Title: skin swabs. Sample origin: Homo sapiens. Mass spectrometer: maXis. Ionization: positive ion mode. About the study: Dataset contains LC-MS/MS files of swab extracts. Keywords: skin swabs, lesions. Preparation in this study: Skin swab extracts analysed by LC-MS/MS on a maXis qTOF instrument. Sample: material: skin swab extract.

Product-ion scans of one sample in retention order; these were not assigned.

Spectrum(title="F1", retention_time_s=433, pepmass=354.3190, data=[
    (86.0453, 9),
    (98.0541, 11),
    (99.0618, 13),
    (113.0786, 10),
    (129.0764, 13),
    (228.0477, 10),
    (313.2911, 16),
    (317.1712, 9),
    (331.3042, 81),
    (354.3204, 100)
])

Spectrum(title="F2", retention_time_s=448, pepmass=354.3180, data=[
    (86.0499, 5),
    (100.0650, 5),
    (113.0795, 9),
    (114.0762, 6),
    (117.0730, 6),
    (132.0868, 5),
    (313.2907, 15),
    (331.3053, 85),
    (332.3048, 13),
    (354.3213, 100)
])

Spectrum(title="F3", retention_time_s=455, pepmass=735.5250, data=[
    (133.0852, 9),
    (173.1519, 6),
    (193.0510, 6),
    (650.9126, 15),
    (651.4211, 9),
    (672.4271, 7),
    (687.4849, 8),
    (695.9542, 7),
    (733.4992, 20),
    (735.5245, 100)
])

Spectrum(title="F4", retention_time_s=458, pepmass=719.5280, data=[
    (301.2175, 3),
    (459.2806, 3),
    (606.3957, 5),
    (606.8994, 8),
    (628.4095, 3),
    (628.9044, 4),
    (689.8140, 3),
    (716.4443, 3),
    (717.4703, 3),
    (719.5258, 100)
])

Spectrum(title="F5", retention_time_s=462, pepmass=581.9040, data=[
    (81.0679, 37),
    (89.0608, 68),
    (144.0827, 40),
    (229.2194, 54),
    (243.1496, 61),
    (323.7275, 37),
    (364.2022, 41),
    (523.2584, 39),
    (573.8889, 50),
    (581.9017, 100)
])

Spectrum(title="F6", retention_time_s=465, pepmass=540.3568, data=[
    (186.1218, 10),
    (223.0613, 11),
    (281.2518, 11),
    (297.1893, 11),
    (352.2048, 10),
    (496.3458, 12),
    (523.4481, 13),
    (537.4126, 16),
    (538.6075, 13),
    (540.3549, 100)
])

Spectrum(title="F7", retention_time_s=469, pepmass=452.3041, data=[
    (133.0857, 9),
    (173.0818, 3),
    (210.1084, 3),
    (327.1994, 3),
    (329.1949, 8),
    (415.2476, 2),
    (437.2352, 3),
    (441.3219, 3),
    (449.3567, 3),
    (452.3052, 100)
])

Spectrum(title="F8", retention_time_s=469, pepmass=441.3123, data=[
    (89.0644, 67),
    (133.0872, 93),
    (137.1376, 50),
    (217.1936, 100),
    (329.1811, 56),
    (333.1828, 50),
    (411.3791, 63),
    (421.2405, 50),
    (423.3654, 73),
    (438.5021, 63)
])

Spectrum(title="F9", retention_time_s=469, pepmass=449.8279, data=[
    (97.1112, 62),
    (127.1490, 54),
    (133.0948, 83),
    (155.1849, 51),
    (191.1254, 100),
    (251.2053, 69),
    (305.9601, 58),
    (349.3056, 72),
    (441.3592, 53),
    (441.8010, 54)
])

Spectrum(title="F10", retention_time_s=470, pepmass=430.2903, data=[
    (90.0661, 18),
    (177.1098, 37),
    (191.1865, 24),
    (217.1909, 23),
    (220.2227, 18),
    (233.1390, 23),
    (389.2858, 18),
    (389.9464, 17),
    (428.3978, 22),
    (430.2919, 100)
])

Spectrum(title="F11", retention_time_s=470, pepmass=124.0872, data=[
    (123.0913, 16),
    (124.0387, 5),
    (124.0869, 100)
])

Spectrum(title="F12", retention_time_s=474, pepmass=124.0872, data=[
    (123.0985, 5),
    (124.0859, 100)
])

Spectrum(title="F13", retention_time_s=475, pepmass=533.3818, data=[
    (87.0440, 2),
    (119.0900, 2),
    (147.0989, 2),
    (215.1997, 4),
    (328.1999, 2),
    (470.3425, 2),
    (503.5135, 2),
    (530.4077, 4),
    (531.4164, 3),
    (533.3802, 100)
])

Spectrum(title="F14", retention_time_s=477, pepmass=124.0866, data=[
    (123.1411, 4),
    (124.0323, 8),
    (124.0868, 100)
])

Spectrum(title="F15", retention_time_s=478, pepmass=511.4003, data=[
    (127.1518, 24),
    (135.0796, 15),
    (193.1237, 14),
    (229.2149, 19),
    (261.2229, 100),
    (262.2269, 13),
    (319.2651, 46),
    (320.2698, 17),
    (509.3393, 20),
    (511.4004, 23)
])

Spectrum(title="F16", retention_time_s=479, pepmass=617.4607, data=[
    (125.1281, 3),
    (160.9884, 3),
    (308.7155, 3),
    (404.9702, 3),
    (419.2350, 3),
    (489.3045, 3),
    (599.4832, 3),
    (614.4450, 3),
    (614.9626, 4),
    (617.4594, 100)
])

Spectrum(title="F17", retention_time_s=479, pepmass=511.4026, data=[
    (117.0896, 85),
    (177.1309, 41),
    (185.1857, 41),
    (193.1175, 55),
    (229.2149, 62),
    (261.2205, 100),
    (319.2690, 98),
    (319.3319, 35),
    (320.2639, 57),
    (511.3994, 89)
])

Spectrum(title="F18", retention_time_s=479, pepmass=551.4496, data=[
    (89.0592, 100),
    (177.1225, 50),
    (263.1902, 39),
    (281.0489, 53),
    (298.3436, 41),
    (327.1987, 59),
    (337.2468, 43),
    (371.0997, 37),
    (391.2439, 42),
    (531.4070, 37)
])

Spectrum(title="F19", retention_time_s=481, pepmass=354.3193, data=[
    (76.0267, 6),
    (82.9443, 7),
    (97.1008, 6),
    (101.0409, 7),
    (170.0998, 5),
    (295.2837, 5),
    (313.2918, 13),
    (331.3018, 28),
    (332.3062, 18),
    (354.3168, 100)
])

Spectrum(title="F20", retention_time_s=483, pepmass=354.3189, data=[
    (99.0617, 4),
    (103.0594, 5),
    (113.0777, 4),
    (117.0714, 4),
    (295.2883, 7),
    (303.3117, 4),
    (313.2935, 13),
    (331.3047, 52),
    (332.3073, 10),
    (354.3194, 100)
])

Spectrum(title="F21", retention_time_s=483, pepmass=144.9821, data=[
    (121.9664, 100),
    (126.9658, 11),
    (131.9638, 89),
    (144.9802, 75)
])

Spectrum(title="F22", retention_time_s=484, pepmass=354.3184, data=[
    (77.0047, 8),
    (80.9501, 4),
    (98.9826, 7),
    (113.0853, 4),
    (313.2935, 30),
    (314.3074, 7),
    (331.3046, 74),
    (332.3054, 29),
    (349.3144, 5),
    (354.3179, 100)
])

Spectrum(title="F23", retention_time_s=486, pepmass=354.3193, data=[
    (99.0637, 11),
    (101.0414, 9),
    (121.0678, 7),
    (147.0854, 5),
    (168.1303, 6),
    (295.2814, 9),
    (313.2888, 16),
    (331.3027, 70),
    (332.3094, 15),
    (354.3190, 100)
])

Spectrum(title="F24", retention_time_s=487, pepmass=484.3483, data=[
    (81.0351, 39),
    (101.0935, 29),
    (115.1063, 48),
    (117.0953, 54),
    (173.1586, 100),
    (203.1780, 25),
    (233.1833, 26),
    (347.2827, 32),
    (429.2878, 33),
    (445.3243, 25)
])

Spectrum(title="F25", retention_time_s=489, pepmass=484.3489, data=[
    (115.1083, 25),
    (117.0938, 43),
    (185.1276, 25),
    (231.1967, 100),
    (301.2173, 25),
    (347.2560, 28),
    (425.2366, 39),
    (429.1789, 25),
    (429.2793, 44),
    (481.3333, 26)
])

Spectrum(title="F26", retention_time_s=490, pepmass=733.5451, data=[
    (133.0869, 5),
    (205.1425, 5),
    (281.2457, 5),
    (431.2693, 7),
    (582.3046, 5),
    (685.4047, 6),
    (730.5309, 6),
    (730.9799, 6),
    (731.4215, 5),
    (733.5464, 100)
])

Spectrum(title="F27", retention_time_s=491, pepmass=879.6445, data=[
    (214.1121, 6),
    (242.8668, 10),
    (401.2913, 7),
    (441.3083, 7),
    (563.3707, 7),
    (576.9084, 8),
    (650.4011, 7),
    (664.4366, 7),
    (665.9507, 6),
    (879.6407, 100)
])

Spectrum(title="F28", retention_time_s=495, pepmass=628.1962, data=[
    (223.0625, 43),
    (225.0428, 25),
    (261.2202, 28),
    (355.0704, 68),
    (371.1026, 100),
    (372.1033, 62),
    (373.1003, 26),
    (445.1158, 44),
    (598.3993, 22),
    (626.4274, 23)
])

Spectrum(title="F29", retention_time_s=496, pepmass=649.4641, data=[
    (101.0628, 6),
    (237.1732, 5),
    (325.1398, 4),
    (383.2976, 5),
    (390.2812, 5),
    (618.4339, 5),
    (646.4974, 10),
    (646.5200, 11),
    (647.5019, 6),
    (649.4631, 100)
])

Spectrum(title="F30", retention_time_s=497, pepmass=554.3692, data=[
    (89.0615, 7),
    (133.0879, 6),
    (177.1160, 4),
    (287.1802, 4),
    (298.1519, 4),
    (367.3486, 5),
    (551.6461, 6),
    (552.3665, 4),
    (552.4034, 3),
    (554.3701, 100)
])

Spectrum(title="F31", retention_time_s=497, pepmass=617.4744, data=[
    (331.2821, 17),
    (510.3492, 16),
    (555.4435, 22),
    (566.2761, 17),
    (589.4315, 16),
    (596.4368, 18),
    (613.8760, 17),
    (615.4337, 16),
    (615.4746, 19),
    (617.4714, 100)
])

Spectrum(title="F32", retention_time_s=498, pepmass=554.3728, data=[
    (89.0549, 6),
    (113.0938, 5),
    (188.1001, 5),
    (221.1288, 6),
    (336.2593, 5),
    (431.2875, 5),
    (551.3735, 5),
    (551.6471, 9),
    (552.6017, 6),
    (554.3725, 100)
])

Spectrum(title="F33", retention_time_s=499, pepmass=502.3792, data=[
    (115.0740, 30),
    (115.1100, 45),
    (117.0914, 64),
    (173.1571, 30),
    (175.1338, 100),
    (233.1781, 83),
    (234.1894, 16),
    (291.2146, 30),
    (462.3448, 19),
    (499.3870, 16)
])

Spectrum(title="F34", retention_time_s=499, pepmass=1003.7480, data=[
    (115.1132, 66),
    (117.0905, 32),
    (173.1518, 100),
    (231.1931, 78),
    (232.2030, 16),
    (233.1768, 14),
    (289.2343, 28),
    (291.2130, 17),
    (347.2777, 46),
    (1003.7601, 45)
])

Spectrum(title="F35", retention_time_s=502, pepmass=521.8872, data=[
    (101.0960, 57),
    (105.0803, 73),
    (115.0773, 80),
    (183.1811, 57),
    (299.2748, 59),
    (319.1455, 57),
    (381.2517, 57),
    (441.3551, 100),
    (462.7683, 68),
    (505.8070, 60)
])

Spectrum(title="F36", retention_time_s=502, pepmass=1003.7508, data=[
    (115.1128, 40),
    (117.0910, 18),
    (123.0884, 15),
    (173.1538, 100),
    (231.1964, 64),
    (289.2413, 16),
    (347.2771, 19),
    (523.3893, 20),
    (723.4005, 17),
    (1001.6444, 15)
])

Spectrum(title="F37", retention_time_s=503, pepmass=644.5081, data=[
    (89.0574, 18),
    (117.0956, 19),
    (125.1283, 21),
    (261.2194, 100),
    (319.2439, 17),
    (628.4803, 25),
    (641.4349, 26),
    (642.4691, 16),
    (642.9271, 18),
    (644.5018, 47)
])

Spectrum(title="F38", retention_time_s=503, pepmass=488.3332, data=[
    (99.1138, 23),
    (129.0891, 25),
    (215.2697, 15),
    (225.8575, 23),
    (228.1265, 43),
    (335.2576, 17),
    (441.7985, 21),
    (467.0490, 16),
    (486.5103, 13),
    (488.3294, 100)
])

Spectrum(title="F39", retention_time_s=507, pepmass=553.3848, data=[
    (198.8769, 4),
    (229.9188, 3),
    (279.2248, 4),
    (298.3463, 6),
    (356.0686, 4),
    (550.6252, 19),
    (551.3658, 3),
    (551.4180, 3),
    (551.6427, 12),
    (553.3796, 100)
])

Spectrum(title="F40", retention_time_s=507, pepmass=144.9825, data=[
    (103.9590, 26),
    (121.9673, 100),
    (122.0904, 3),
    (122.1181, 4),
    (123.9743, 10),
    (126.0538, 6),
    (131.9626, 53),
    (144.9850, 56)
])

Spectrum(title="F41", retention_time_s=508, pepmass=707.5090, data=[
    (101.0596, 2),
    (157.1261, 2),
    (228.1474, 2),
    (233.1823, 2),
    (368.9815, 2),
    (487.3297, 2),
    (703.5384, 2),
    (704.5463, 2),
    (705.5399, 4),
    (707.5068, 100)
])

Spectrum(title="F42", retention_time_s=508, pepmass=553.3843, data=[
    (115.1113, 4),
    (117.0910, 3),
    (141.1474, 2),
    (147.0980, 2),
    (231.1999, 3),
    (279.1850, 2),
    (550.6282, 13),
    (550.8950, 3),
    (551.6284, 9),
    (553.3826, 100)
])

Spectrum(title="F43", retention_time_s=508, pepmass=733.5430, data=[
    (117.0862, 1),
    (213.1369, 1),
    (314.8557, 1),
    (316.2228, 2),
    (593.4000, 2),
    (648.4388, 2),
    (669.3957, 1),
    (729.9672, 2),
    (730.5017, 2),
    (733.5439, 100)
])

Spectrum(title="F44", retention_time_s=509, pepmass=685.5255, data=[
    (117.0906, 30),
    (233.1697, 14),
    (251.1649, 18),
    (261.2213, 100),
    (262.2251, 24),
    (271.2610, 16),
    (319.2670, 46),
    (320.2686, 28),
    (359.3036, 13),
    (683.5460, 45)
])

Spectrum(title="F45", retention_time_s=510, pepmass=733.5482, data=[
    (117.0865, 3),
    (127.1437, 5),
    (175.1326, 3),
    (184.0727, 3),
    (248.2140, 4),
    (305.1384, 3),
    (431.2703, 5),
    (677.5011, 4),
    (731.2999, 4),
    (733.5415, 100)
])

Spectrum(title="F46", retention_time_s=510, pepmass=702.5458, data=[
    (177.1282, 16),
    (243.2385, 12),
    (261.2199, 100),
    (301.2461, 14),
    (319.2618, 19),
    (663.4579, 13),
    (699.9662, 19),
    (700.4683, 15),
    (700.9883, 14),
    (702.5516, 71)
])

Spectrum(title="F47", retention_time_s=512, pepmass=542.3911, data=[
    (81.0314, 41),
    (115.1129, 88),
    (117.0914, 27),
    (173.1525, 100),
    (174.1560, 39),
    (214.1532, 46),
    (231.1974, 38),
    (233.1766, 24),
    (289.2380, 38),
    (347.2808, 43)
])

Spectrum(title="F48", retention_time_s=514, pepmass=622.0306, data=[
    (130.1609, 7),
    (157.1199, 8),
    (175.1286, 7),
    (273.1678, 7),
    (339.2493, 10),
    (381.2825, 9),
    (539.9970, 8),
    (619.4925, 47),
    (620.4875, 21),
    (622.0298, 100)
])

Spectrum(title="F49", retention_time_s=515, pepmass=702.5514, data=[
    (117.0904, 53),
    (213.1234, 28),
    (261.2196, 100),
    (685.5180, 30),
    (686.5239, 33),
    (699.4796, 42),
    (699.9697, 72),
    (700.4944, 51),
    (700.5671, 53),
    (702.5463, 67)
])

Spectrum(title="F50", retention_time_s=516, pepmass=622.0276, data=[
    (205.1470, 8),
    (206.1369, 10),
    (273.2062, 10),
    (339.2527, 9),
    (384.3372, 9),
    (452.3398, 8),
    (619.4282, 10),
    (619.4940, 37),
    (620.4901, 34),
    (622.0306, 100)
])

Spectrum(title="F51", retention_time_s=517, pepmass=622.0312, data=[
    (173.1522, 12),
    (228.1242, 13),
    (298.3487, 20),
    (403.2162, 9),
    (477.9826, 9),
    (540.0069, 22),
    (582.9050, 9),
    (619.4872, 37),
    (620.4976, 14),
    (622.0289, 100)
])

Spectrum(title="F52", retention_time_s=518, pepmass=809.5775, data=[
    (133.0830, 6),
    (147.0510, 7),
    (277.2123, 7),
    (417.2751, 7),
    (532.7913, 8),
    (637.4201, 6),
    (805.6011, 21),
    (806.6135, 16),
    (807.6132, 7),
    (809.5761, 100)
])

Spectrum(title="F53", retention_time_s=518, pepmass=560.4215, data=[
    (99.0765, 15),
    (101.0953, 16),
    (115.1106, 100),
    (117.0930, 35),
    (173.1497, 24),
    (175.1337, 43),
    (228.1151, 29),
    (233.1764, 26),
    (557.4438, 14),
    (558.4584, 16)
])

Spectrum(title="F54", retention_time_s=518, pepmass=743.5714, data=[
    (89.0585, 28),
    (175.1295, 36),
    (193.1249, 28),
    (228.1240, 40),
    (261.2198, 92),
    (261.2647, 27),
    (291.2067, 29),
    (319.2606, 100),
    (377.3032, 26),
    (743.5817, 47)
])

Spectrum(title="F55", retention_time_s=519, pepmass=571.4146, data=[
    (81.0318, 36),
    (115.1110, 44),
    (117.0919, 44),
    (173.1545, 100),
    (214.1551, 38),
    (231.1927, 29),
    (233.1756, 33),
    (243.1724, 37),
    (347.2782, 16),
    (429.2814, 17)
])

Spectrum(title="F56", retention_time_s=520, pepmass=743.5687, data=[
    (115.0792, 26),
    (135.0785, 18),
    (231.2077, 13),
    (261.2213, 100),
    (262.2256, 47),
    (301.2390, 17),
    (309.2082, 23),
    (319.2668, 45),
    (377.3044, 25),
    (493.3864, 18)
])

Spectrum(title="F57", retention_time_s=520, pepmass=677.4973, data=[
    (177.1091, 4),
    (233.1768, 5),
    (284.8232, 5),
    (325.2167, 4),
    (343.2347, 5),
    (393.2246, 6),
    (534.3367, 6),
    (593.3795, 6),
    (623.4587, 4),
    (677.4955, 100)
])

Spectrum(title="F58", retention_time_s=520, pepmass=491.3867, data=[
    (111.1160, 31),
    (142.9025, 13),
    (267.2721, 17),
    (288.9690, 17),
    (331.2103, 18),
    (365.2473, 20),
    (366.2466, 13),
    (475.3926, 18),
    (476.4044, 19),
    (491.3850, 100)
])

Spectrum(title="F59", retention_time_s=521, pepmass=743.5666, data=[
    (117.0952, 12),
    (127.1462, 9),
    (175.1320, 7),
    (261.2219, 100),
    (262.2246, 22),
    (304.2745, 7),
    (319.2639, 52),
    (494.3872, 6),
    (677.4818, 6),
    (743.5669, 35)
])

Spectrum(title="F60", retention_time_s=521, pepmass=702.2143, data=[
    (223.0635, 41),
    (267.0017, 35),
    (281.0523, 39),
    (297.0807, 36),
    (299.0611, 31),
    (355.0673, 78),
    (371.1017, 100),
    (429.0854, 47),
    (445.1214, 76),
    (447.1183, 34)
])

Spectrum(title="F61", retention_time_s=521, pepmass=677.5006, data=[
    (123.0900, 5),
    (295.0602, 4),
    (331.0865, 4),
    (345.2422, 5),
    (390.7562, 4),
    (403.3178, 4),
    (635.5911, 4),
    (674.3987, 6),
    (675.0187, 4),
    (677.4966, 100)
])

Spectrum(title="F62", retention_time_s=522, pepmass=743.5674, data=[
    (117.0934, 14),
    (127.1452, 13),
    (233.1716, 14),
    (251.1663, 11),
    (261.2213, 100),
    (262.2201, 8),
    (319.2635, 52),
    (377.3051, 12),
    (493.3786, 10),
    (743.5662, 21)
])

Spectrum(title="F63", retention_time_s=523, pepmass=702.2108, data=[
    (275.2357, 76),
    (281.0496, 56),
    (299.0617, 79),
    (341.0151, 42),
    (355.0732, 100),
    (356.0753, 44),
    (371.1040, 78),
    (445.1044, 39),
    (445.1286, 55),
    (505.3316, 39)
])

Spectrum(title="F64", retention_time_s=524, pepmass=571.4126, data=[
    (81.0307, 23),
    (115.1116, 81),
    (117.0907, 44),
    (173.1526, 100),
    (174.1570, 15),
    (214.1561, 47),
    (231.1978, 28),
    (347.2731, 15),
    (371.2361, 20),
    (429.2861, 30)
])

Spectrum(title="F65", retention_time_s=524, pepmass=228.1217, data=[
    (227.1207, 13),
    (227.2166, 31),
    (228.1190, 100),
    (228.1615, 19)
])

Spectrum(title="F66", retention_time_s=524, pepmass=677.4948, data=[
    (227.1970, 5),
    (303.1515, 4),
    (309.2214, 4),
    (513.3479, 6),
    (621.4202, 4),
    (637.8323, 4),
    (661.5514, 4),
    (674.9243, 4),
    (675.3798, 4),
    (677.4931, 100)
])

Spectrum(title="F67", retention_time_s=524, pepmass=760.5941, data=[
    (115.1123, 33),
    (117.0917, 78),
    (163.1091, 29),
    (184.0753, 29),
    (261.2221, 96),
    (319.2593, 57),
    (655.4641, 32),
    (679.4429, 35),
    (758.5458, 31),
    (760.5941, 100)
])

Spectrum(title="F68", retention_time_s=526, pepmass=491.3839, data=[
    (98.9834, 63),
    (109.1031, 26),
    (267.2683, 34),
    (269.8161, 20),
    (284.1202, 23),
    (323.9695, 20),
    (381.7997, 19),
    (410.9316, 21),
    (446.2447, 20),
    (491.3824, 100)
])

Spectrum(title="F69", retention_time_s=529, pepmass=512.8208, data=[
    (177.1084, 58),
    (228.1172, 100),
    (237.2178, 53),
    (244.2227, 73),
    (254.2528, 68),
    (341.1771, 59),
    (344.0206, 69),
    (403.2367, 53),
    (408.7775, 54),
    (492.4966, 58)
])

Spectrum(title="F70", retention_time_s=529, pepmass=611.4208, data=[
    (173.1539, 4),
    (174.1602, 3),
    (268.2599, 2),
    (285.0212, 2),
    (311.1871, 2),
    (337.0944, 2),
    (396.2637, 2),
    (591.5809, 3),
    (608.9388, 4),
    (611.4235, 100)
])

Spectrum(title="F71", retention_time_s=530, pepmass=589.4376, data=[
    (99.0804, 23),
    (101.0972, 38),
    (115.1106, 70),
    (117.0911, 78),
    (173.1521, 92),
    (175.1346, 100),
    (233.1718, 59),
    (291.2186, 32),
    (349.2634, 25),
    (587.5546, 52)
])

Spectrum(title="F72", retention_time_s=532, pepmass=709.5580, data=[
    (117.0922, 5),
    (165.1117, 3),
    (175.1316, 4),
    (212.1480, 4),
    (234.2095, 4),
    (325.2708, 3),
    (425.2369, 3),
    (611.4164, 4),
    (707.1961, 4),
    (709.5566, 100)
])

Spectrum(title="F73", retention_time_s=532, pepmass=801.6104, data=[
    (127.1459, 14),
    (193.1209, 21),
    (233.1768, 15),
    (252.1649, 14),
    (261.2220, 100),
    (262.2231, 15),
    (309.2074, 28),
    (319.2624, 75),
    (320.2652, 17),
    (801.6027, 28)
])

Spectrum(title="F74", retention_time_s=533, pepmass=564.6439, data=[
    (141.1600, 5),
    (218.0564, 6),
    (228.1208, 7),
    (282.2803, 27),
    (302.1779, 5),
    (309.3284, 7),
    (310.3115, 19),
    (311.3145, 11),
    (327.3401, 9),
    (564.6417, 100)
])

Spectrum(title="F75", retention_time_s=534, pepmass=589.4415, data=[
    (115.0752, 15),
    (115.1119, 64),
    (117.0903, 100),
    (118.0947, 15),
    (173.1525, 76),
    (175.1329, 84),
    (176.1355, 16),
    (233.1758, 34),
    (291.2169, 18),
    (349.2582, 13)
])

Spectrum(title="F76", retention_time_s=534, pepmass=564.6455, data=[
    (89.0558, 9),
    (204.0990, 9),
    (228.1223, 13),
    (282.2789, 15),
    (299.3056, 12),
    (309.3317, 13),
    (310.3113, 17),
    (327.3287, 16),
    (545.4923, 11),
    (564.6441, 100)
])

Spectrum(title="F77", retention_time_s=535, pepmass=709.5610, data=[
    (115.0707, 9),
    (228.1202, 8),
    (233.1873, 9),
    (632.9946, 8),
    (706.9896, 14),
    (707.1614, 12),
    (707.4690, 11),
    (707.5128, 11),
    (707.5477, 9),
    (709.5516, 100)
])

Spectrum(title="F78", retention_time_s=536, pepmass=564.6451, data=[
    (161.1257, 5),
    (282.2831, 21),
    (289.7883, 5),
    (299.3091, 6),
    (309.3255, 6),
    (309.3614, 4),
    (310.3091, 10),
    (327.3362, 5),
    (338.2874, 6),
    (564.6434, 100)
])

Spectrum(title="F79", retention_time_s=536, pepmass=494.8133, data=[
    (98.9828, 39),
    (131.1047, 29),
    (228.1239, 100),
    (260.7932, 27),
    (267.2723, 28),
    (268.2711, 45),
    (471.8172, 34),
    (487.8152, 39),
    (489.8124, 31),
    (490.8145, 32)
])

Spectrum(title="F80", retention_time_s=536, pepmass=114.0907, data=[
    (113.0712, 32),
    (114.0284, 11),
    (114.0917, 100),
    (114.1249, 11)
])

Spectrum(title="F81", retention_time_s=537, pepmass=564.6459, data=[
    (140.0643, 6),
    (173.0360, 5),
    (199.9623, 5),
    (228.1257, 6),
    (234.0027, 6),
    (282.2790, 17),
    (310.3053, 5),
    (311.3091, 10),
    (482.8381, 5),
    (564.6437, 100)
])

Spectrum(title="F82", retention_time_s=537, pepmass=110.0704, data=[
    (109.0803, 22),
    (110.0710, 100),
    (110.4739, 8)
])

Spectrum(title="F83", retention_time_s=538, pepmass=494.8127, data=[
    (98.9828, 29),
    (190.9135, 34),
    (262.8627, 42),
    (318.7867, 26),
    (342.1590, 23),
    (381.8088, 24),
    (453.7805, 35),
    (465.7753, 36),
    (475.3810, 27),
    (489.8118, 100)
])

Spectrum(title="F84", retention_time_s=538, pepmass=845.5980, data=[
    (175.1388, 2),
    (198.8605, 2),
    (228.1976, 3),
    (251.0403, 2),
    (627.4738, 2),
    (645.4229, 5),
    (808.0026, 14),
    (815.0667, 4),
    (842.6396, 2),
    (845.5950, 100)
])

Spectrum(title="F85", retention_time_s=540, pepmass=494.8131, data=[
    (197.1902, 28),
    (246.8067, 56),
    (318.7895, 100),
    (363.7926, 30),
    (391.2388, 36),
    (408.7901, 34),
    (443.2102, 26),
    (475.4029, 49),
    (490.8123, 28),
    (492.3687, 26)
])

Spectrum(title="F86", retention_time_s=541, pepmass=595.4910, data=[
    (185.1127, 11),
    (256.9744, 11),
    (341.2761, 10),
    (343.2122, 10),
    (455.3026, 11),
    (556.4301, 12),
    (570.3333, 13),
    (592.6682, 53),
    (593.6838, 30),
    (595.4937, 100)
])

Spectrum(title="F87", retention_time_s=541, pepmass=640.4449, data=[
    (115.1156, 2),
    (173.1568, 4),
    (214.1534, 4),
    (231.1956, 3),
    (243.1734, 4),
    (313.2024, 3),
    (585.4352, 2),
    (637.9676, 3),
    (638.4694, 5),
    (640.4429, 100)
])

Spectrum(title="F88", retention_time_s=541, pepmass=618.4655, data=[
    (115.1124, 69),
    (117.0919, 100),
    (117.1122, 18),
    (118.1000, 20),
    (173.1555, 36),
    (174.1577, 18),
    (175.1324, 73),
    (231.2003, 19),
    (291.2184, 18),
    (349.2656, 26)
])

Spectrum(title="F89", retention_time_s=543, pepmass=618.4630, data=[
    (115.0760, 31),
    (115.1120, 71),
    (117.0920, 72),
    (118.0943, 29),
    (159.1398, 15),
    (173.1545, 87),
    (175.1335, 100),
    (231.1639, 15),
    (233.1780, 30),
    (291.2114, 26)
])

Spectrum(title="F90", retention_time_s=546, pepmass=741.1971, data=[
    (239.0931, 35),
    (266.9974, 26),
    (281.0484, 100),
    (283.0470, 27),
    (299.0631, 93),
    (326.9667, 37),
    (341.0169, 38),
    (355.0739, 55),
    (429.0877, 68),
    (503.1073, 57)
])

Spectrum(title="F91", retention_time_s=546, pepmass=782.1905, data=[
    (264.0884, 8),
    (267.0003, 9),
    (345.0147, 8),
    (357.0666, 8),
    (373.0992, 15),
    (374.0962, 9),
    (447.1115, 8),
    (779.5710, 10),
    (779.6146, 9),
    (782.1844, 100)
])

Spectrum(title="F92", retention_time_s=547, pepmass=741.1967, data=[
    (213.0072, 36),
    (225.0401, 47),
    (281.0516, 76),
    (283.0373, 47),
    (299.0633, 100),
    (355.0680, 50),
    (429.0852, 93),
    (503.1046, 92),
    (504.1144, 63),
    (505.0960, 35)
])

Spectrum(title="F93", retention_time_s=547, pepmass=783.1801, data=[
    (118.0932, 16),
    (227.9737, 18),
    (228.1199, 16),
    (233.1729, 33),
    (613.1315, 17),
    (713.7362, 16),
    (779.5939, 19),
    (780.5599, 16),
    (781.1852, 100),
    (783.1879, 58)
])

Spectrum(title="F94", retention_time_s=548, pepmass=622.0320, data=[
    (89.0616, 16),
    (173.1541, 30),
    (175.1267, 22),
    (283.1110, 17),
    (350.9393, 18),
    (455.9756, 16),
    (477.9881, 22),
    (619.4283, 36),
    (619.5280, 21),
    (622.0280, 100)
])

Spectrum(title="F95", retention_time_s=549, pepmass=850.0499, data=[
    (233.0219, 12),
    (302.9373, 15),
    (359.9666, 18),
    (572.8020, 16),
    (675.9775, 16),
    (676.9827, 10),
    (710.9710, 15),
    (728.4514, 12),
    (807.9951, 100),
    (809.0009, 12)
])

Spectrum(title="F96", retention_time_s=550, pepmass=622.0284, data=[
    (171.1410, 8),
    (175.1286, 10),
    (228.1247, 10),
    (262.0161, 7),
    (270.1148, 9),
    (291.2307, 7),
    (413.9753, 10),
    (619.4406, 8),
    (620.5266, 8),
    (622.0307, 100)
])

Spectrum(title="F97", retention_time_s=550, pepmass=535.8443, data=[
    (246.8001, 25),
    (274.8017, 43),
    (282.2758, 100),
    (299.3022, 38),
    (318.7931, 57),
    (363.8026, 23),
    (364.7950, 20),
    (408.7900, 40),
    (471.8015, 51),
    (489.8134, 46)
])

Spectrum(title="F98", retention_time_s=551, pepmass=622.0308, data=[
    (80.9518, 12),
    (115.1107, 20),
    (192.9086, 11),
    (226.9603, 13),
    (228.1095, 13),
    (329.9536, 10),
    (353.7922, 10),
    (396.9927, 12),
    (453.7550, 10),
    (622.0298, 100)
])

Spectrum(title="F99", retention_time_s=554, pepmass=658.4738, data=[
    (115.1117, 47),
    (173.1535, 100),
    (175.1342, 13),
    (214.1560, 23),
    (231.1958, 34),
    (233.1749, 19),
    (243.1744, 30),
    (289.2355, 20),
    (330.2369, 11),
    (347.2812, 15)
])

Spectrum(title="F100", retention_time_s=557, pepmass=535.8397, data=[
    (273.7942, 42),
    (281.2953, 72),
    (282.2794, 90),
    (283.2786, 40),
    (299.3023, 42),
    (318.7943, 65),
    (381.8010, 38),
    (453.7934, 37),
    (471.7968, 100),
    (489.8098, 76)
])
